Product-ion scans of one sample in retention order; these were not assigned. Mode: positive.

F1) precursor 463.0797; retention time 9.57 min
| Mass | Height |
| ---: | ---: |
| 221.1516 | 58 |
| 242.2999 | 56 |
| 256.9617 | 45 |
| 270.3171 | 45 |
| 281.9251 | 67 |
| 347.7807 | 67 |
| 384.7747 | 47 |
| 385.2355 | 100 |
| 395.2377 | 55 |
| 437.2770 | 51 |
| 460.7622 | 46 |
| 461.2996 | 77 |
| 461.3520 | 45 |

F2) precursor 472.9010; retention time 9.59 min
| Mass | Height |
| ---: | ---: |
| 116.0552 | 19 |
| 172.1152 | 53 |
| 173.1197 | 10 |
| 174.1162 | 7 |
| 200.9516 | 6 |
| 209.0874 | 5 |
| 212.1985 | 7 |
| 234.0372 | 6 |
| 299.1534 | 5 |
| 359.1930 | 7 |
| 395.1777 | 5 |
| 403.1065 | 5 |
| 404.9027 | 6 |
| 413.3325 | 5 |
| 424.3013 | 5 |
| 441.2559 | 8 |
| 454.1548 | 5 |
| 459.2717 | 5 |
| 459.3186 | 5 |
| 470.2430 | 5 |
| 470.2772 | 5 |
| 471.1041 | 100 |
| 471.2507 | 3 |
| 471.3276 | 5 |
| 471.3787 | 6 |

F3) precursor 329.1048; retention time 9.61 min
| Mass | Height |
| ---: | ---: |
| 107.0845 | 100 |
| 176.9853 | 72 |
| 184.8610 | 91 |
| 189.1668 | 83 |
| 195.0119 | 77 |
| 207.1321 | 74 |
| 215.0668 | 81 |
| 233.1277 | 91 |
| 259.1218 | 77 |
| 263.9054 | 70 |
| 286.3055 | 75 |
| 326.3847 | 77 |
| 327.2381 | 94 |

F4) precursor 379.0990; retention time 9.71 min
| Mass | Height |
| ---: | ---: |
| 107.9722 | 69 |
| 129.9931 | 100 |
| 198.1125 | 74 |
| 226.9490 | 71 |
| 227.9516 | 60 |
| 239.1564 | 69 |
| 245.9477 | 79 |
| 248.0184 | 84 |
| 298.8856 | 81 |
| 331.8514 | 63 |
| 337.1371 | 45 |
| 339.1571 | 63 |
| 376.2489 | 60 |
| 377.2675 | 74 |

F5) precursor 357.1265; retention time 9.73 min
| Mass | Height |
| ---: | ---: |
| 93.0721 | 19 |
| 107.0902 | 20 |
| 119.0876 | 18 |
| 129.0725 | 26 |
| 131.0858 | 17 |
| 133.1018 | 29 |
| 135.1169 | 25 |
| 145.1024 | 65 |
| 159.0807 | 25 |
| 159.1157 | 35 |
| 161.1340 | 36 |
| 163.1152 | 20 |
| 173.0941 | 26 |
| 173.1335 | 27 |
| 175.1073 | 20 |
| 189.1648 | 32 |
| 193.1078 | 18 |
| 227.1430 | 20 |
| 235.1678 | 23 |
| 237.1695 | 19 |
| 239.1875 | 18 |
| 241.1585 | 17 |
| 242.1703 | 17 |
| 252.1925 | 19 |
| 269.2253 | 56 |
| 293.2247 | 51 |
| 311.2379 | 100 |
| 355.2833 | 51 |

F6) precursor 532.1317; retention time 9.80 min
| Mass | Height |
| ---: | ---: |
| 101.0029 | 28 |
| 133.0860 | 33 |
| 213.0869 | 27 |
| 226.9484 | 100 |
| 228.9516 | 26 |
| 239.1500 | 32 |
| 254.1427 | 32 |
| 321.0274 | 25 |
| 369.9096 | 26 |
| 395.0002 | 27 |
| 395.2257 | 26 |
| 405.1235 | 27 |
| 407.7798 | 26 |
| 439.2603 | 31 |
| 451.6986 | 30 |
| 453.7992 | 32 |
| 521.3815 | 76 |
| 521.8785 | 64 |
| 522.3513 | 24 |
| 522.8746 | 25 |
| 529.2593 | 35 |
| 529.3194 | 74 |
| 529.4416 | 32 |
| 529.8147 | 46 |
| 529.8610 | 43 |
| 530.2963 | 24 |
| 530.3887 | 26 |
| 530.5317 | 36 |

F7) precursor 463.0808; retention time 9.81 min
| Mass | Height |
| ---: | ---: |
| 110.1023 | 47 |
| 176.9856 | 47 |
| 219.0432 | 55 |
| 220.9355 | 53 |
| 259.0365 | 56 |
| 297.0233 | 51 |
| 306.3360 | 45 |
| 339.0652 | 45 |
| 351.9726 | 55 |
| 382.2216 | 56 |
| 384.2165 | 54 |
| 394.2040 | 53 |
| 402.2682 | 49 |
| 424.2527 | 46 |
| 426.2515 | 54 |
| 429.2894 | 56 |
| 444.1460 | 49 |
| 444.1795 | 47 |
| 460.3478 | 63 |
| 461.1681 | 51 |
| 461.2371 | 36 |
| 461.2852 | 100 |

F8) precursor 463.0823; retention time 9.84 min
| Mass | Height |
| ---: | ---: |
| 135.1166 | 74 |
| 139.0759 | 60 |
| 141.1278 | 52 |
| 147.0526 | 68 |
| 158.9712 | 53 |
| 168.9501 | 52 |
| 190.0908 | 55 |
| 203.0168 | 58 |
| 221.1339 | 55 |
| 226.9564 | 70 |
| 254.1111 | 48 |
| 311.2044 | 73 |
| 311.9247 | 48 |
| 325.1453 | 69 |
| 325.2637 | 45 |
| 333.1469 | 45 |
| 335.1407 | 48 |
| 342.2097 | 100 |
| 373.1477 | 53 |
| 393.1987 | 56 |
| 421.2328 | 48 |
| 424.2610 | 60 |
| 427.9052 | 49 |
| 443.2229 | 52 |
| 444.2049 | 57 |
| 452.7951 | 53 |
| 461.1781 | 66 |
| 461.2277 | 62 |

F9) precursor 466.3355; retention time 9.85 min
| Mass | Height |
| ---: | ---: |
| 96.0895 | 36 |
| 151.0766 | 34 |
| 152.0420 | 33 |
| 155.1425 | 43 |
| 170.9949 | 40 |
| 184.9885 | 32 |
| 195.1262 | 36 |
| 213.0463 | 45 |
| 214.2536 | 37 |
| 223.1064 | 32 |
| 242.2906 | 35 |
| 258.8957 | 38 |
| 265.9600 | 38 |
| 283.1764 | 34 |
| 308.0210 | 43 |
| 329.2353 | 30 |
| 341.2090 | 43 |
| 377.2112 | 35 |
| 381.2069 | 30 |
| 397.2227 | 33 |
| 398.7314 | 34 |
| 423.8389 | 32 |
| 431.8213 | 32 |
| 451.3140 | 47 |
| 463.2994 | 100 |
| 463.7698 | 42 |
| 463.9421 | 31 |
| 464.7913 | 30 |

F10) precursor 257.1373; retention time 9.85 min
| Mass | Height |
| ---: | ---: |
| 103.0758 | 3 |
| 109.1084 | 4 |
| 117.0935 | 6 |
| 120.9891 | 4 |
| 131.1096 | 5 |
| 138.1433 | 4 |
| 139.1088 | 4 |
| 145.1256 | 4 |
| 146.1320 | 5 |
| 149.1282 | 3 |
| 154.1277 | 4 |
| 173.1566 | 5 |
| 177.1578 | 4 |
| 186.8937 | 4 |
| 191.1818 | 6 |
| 200.8335 | 3 |
| 210.2002 | 5 |
| 211.2060 | 4 |
| 214.1313 | 4 |
| 229.1358 | 4 |
| 229.2175 | 100 |
| 230.1405 | 4 |
| 230.2202 | 14 |
| 231.2219 | 3 |
| 239.1594 | 4 |
| 245.0838 | 4 |
| 247.2298 | 10 |
| 255.1825 | 8 |

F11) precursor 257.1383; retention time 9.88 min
| Mass | Height |
| ---: | ---: |
| 103.0761 | 4 |
| 109.1018 | 3 |
| 117.0911 | 5 |
| 133.1044 | 2 |
| 145.1215 | 3 |
| 177.1631 | 2 |
| 229.1541 | 2 |
| 229.2164 | 100 |
| 230.2206 | 15 |
| 231.2387 | 2 |
| 233.8976 | 2 |
| 247.2266 | 7 |

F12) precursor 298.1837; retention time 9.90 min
| Mass | Height |
| ---: | ---: |
| 161.0938 | 25 |
| 184.8925 | 26 |
| 197.1974 | 20 |
| 229.2190 | 71 |
| 229.9573 | 22 |
| 230.2200 | 20 |
| 238.9010 | 27 |
| 243.1000 | 27 |
| 257.2461 | 100 |

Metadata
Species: Cyanobacteria
Acquired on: maXis
Preparation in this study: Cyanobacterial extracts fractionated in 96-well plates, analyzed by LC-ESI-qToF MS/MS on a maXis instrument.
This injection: method: LC-ESI-qToF MS/MS, maXis
Study: Cyanobacteria
MassIVE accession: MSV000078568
